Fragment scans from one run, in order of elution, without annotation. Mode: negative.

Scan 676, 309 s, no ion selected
550.4387 35
551.4973 23
552.6045 6
560.5203 10
564.4715 100
565.4821 16
592.5841 14
646.0019 3
646.6177 14
647.7939 12
649.6667 15
653.3337 12
660.4167 4
679.3347 5

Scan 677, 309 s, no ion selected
510.5833 5
550.3354 44
564.4932 100
565.5198 17
576.1667 5
636.5833 9
641.5914 13
646.4167 3

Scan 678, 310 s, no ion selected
550.3891 70
551.4875 15
564.4453 100
565.5078 6
592.6667 4
620.3831 5
622.6713 5
646.5833 6

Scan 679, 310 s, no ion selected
550.5577 30
551.4664 10
552.5542 15
564.4618 100
565.4406 17
571.1667 22
592.6688 9
613.2712 36
634.4172 4
646.6098 21
647.6808 5

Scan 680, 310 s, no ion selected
501.2537 14
506.5049 38
539.4167 3
542.1667 4
550.4794 82
551.4394 36
564.4515 100
565.4752 48
578.7542 26
583.6679 11
586.5833 8
588.5833 9
646.7520 16

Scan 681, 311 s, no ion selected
550.4529 56
551.3982 6
564.5221 100
565.6804 18
593.7526 5
620.6667 4
646.8343 9
673.6667 5

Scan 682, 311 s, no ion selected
550.4113 54
551.5530 22
564.4661 100
565.7140 7

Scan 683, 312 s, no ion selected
537.2537 6
550.3868 94
551.5847 8
552.7549 6
564.4147 100
565.5576 32
566.6675 26
567.2500 7
634.5000 4
646.5906 52
679.8333 4

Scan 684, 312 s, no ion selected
528.1670 4
536.6667 8
550.4441 50
551.5400 40
564.4129 100
565.4323 14
613.5837 4
620.6290 3
632.7505 4
646.4590 30
647.6683 4

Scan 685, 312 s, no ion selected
550.4357 35
551.3351 5
564.3949 100
565.5356 18
566.4496 5
646.7352 19
647.4184 8
694.5077 10

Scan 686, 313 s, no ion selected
550.4787 54
551.3555 16
564.3557 100
565.5155 24
592.7635 13
644.3333 3
646.5742 17
647.6668 20
676.4167 6
683.4167 4

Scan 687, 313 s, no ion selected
523.3333 3
550.5721 57
551.4086 8
552.7500 3
564.4451 100
565.8076 9
592.7224 10
605.4211 9
631.5005 5
646.6302 8
649.5000 4
669.1672 5
671.4167 5

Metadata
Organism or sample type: Mus musculus
Instrument: TSQ Altis
Preparation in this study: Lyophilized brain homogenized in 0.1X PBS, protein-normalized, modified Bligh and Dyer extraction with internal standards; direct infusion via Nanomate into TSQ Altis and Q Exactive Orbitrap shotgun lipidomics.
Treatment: PLX5622 diet (microglial depletion)
Material: cerebrum (brain)
Sample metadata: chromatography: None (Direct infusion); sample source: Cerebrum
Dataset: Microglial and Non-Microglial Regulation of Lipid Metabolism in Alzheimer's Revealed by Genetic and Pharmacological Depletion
